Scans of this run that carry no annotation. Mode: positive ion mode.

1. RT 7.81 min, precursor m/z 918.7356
peak_mz      rel_int
918.7386     58
904.7535     10
883.7009     14
869.7182     14
867.7072     17
865.6897     8
851.7114     100
769.6290     2
627.4614     12
613.4780     4
611.4669     7
595.4706     12
589.4813     22
575.4992     4
573.4868     5
277.2169     7

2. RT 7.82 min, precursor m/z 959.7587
peak_mz      rel_int
930.7757     9
895.7315     10
878.7322     10
877.7275     100
795.6494     2
613.4798     3
601.5162     2
595.4670     12

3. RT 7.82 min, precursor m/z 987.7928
peak_mz      rel_int
987.7936     53
959.7742     100
930.7685     4
895.7299     5
878.7277     20
877.7258     56
596.4730     2
595.4697     5

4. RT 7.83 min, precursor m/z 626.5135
peak_mz      rel_int
626.5136     16
600.5181     41
439.3772     57
411.3461     10
383.3146     4
369.3515     100
355.2846     3
327.2526     22
161.1315     2
147.1159     2

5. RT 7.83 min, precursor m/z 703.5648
peak_mz      rel_int
703.5634     41
626.5145     14
600.5153     25
439.3764     29
411.3457     4
383.3148     2
369.3508     100
327.2527     9
184.0721     5
161.1311     3
147.1172     2

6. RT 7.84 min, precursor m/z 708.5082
peak_mz      rel_int
708.5102     14
703.5615     92
663.4432     8
626.5095     14
607.3883     3
600.5184     24
439.3774     28
411.3482     4
383.3188     3
369.3512     100
368.1813     2
327.2530     7
317.2113     3
243.2122     2
184.0724     9

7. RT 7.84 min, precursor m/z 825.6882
peak_mz      rel_int
825.6771     26
799.6680     100
781.6591     2
184.0735     63

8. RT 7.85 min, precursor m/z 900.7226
peak_mz      rel_int
900.7166     8
883.6990     4
865.6889     7
851.7090     100
825.6770     24
799.6661     44
595.4698     11
184.0722     3

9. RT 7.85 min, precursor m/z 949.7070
peak_mz      rel_int
949.7093     43
935.7308     100
900.7125     2
861.6205     3
851.7104     12
825.6764     3
799.6664     5

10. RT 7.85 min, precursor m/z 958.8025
peak_mz      rel_int
958.8033     31
949.7073     87
935.7299     100
931.7001     6
900.7086     2
896.7389     3
877.7271     11
861.6193     9
851.7101     12
825.6774     3
799.6669     5
595.4667     3

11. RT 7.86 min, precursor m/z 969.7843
peak_mz      rel_int
969.7799     100
958.8032     54
949.7086     67
935.7271     74
934.7209     2
931.6954     3
905.7433     2
900.7262     2
895.7234     3
877.7225     22
861.6174     7
851.7083     8
825.6755     2
799.6589     3
613.4771     2
601.5105     2
599.5023     2
595.4694     3
59.0628      2

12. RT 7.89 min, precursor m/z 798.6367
peak_mz      rel_int
798.6344     100
787.6665     4
784.5922     2
779.6693     6
779.6235     41
779.5481     4
753.6103     58
753.5530     4
751.2156     2
744.6171     4
743.6304     8
743.5527     83
738.6008     33
725.5444     2
721.5647     2
712.5914     10
712.5704     4
703.5605     3
669.5534     2
655.4689     3
578.5264     2
391.2825     5
375.2106     3
370.3537     13
369.3501     63
367.3374     5
184.0714     36
125.0001     2

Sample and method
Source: Homo sapiens
Run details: material: plasma
Study: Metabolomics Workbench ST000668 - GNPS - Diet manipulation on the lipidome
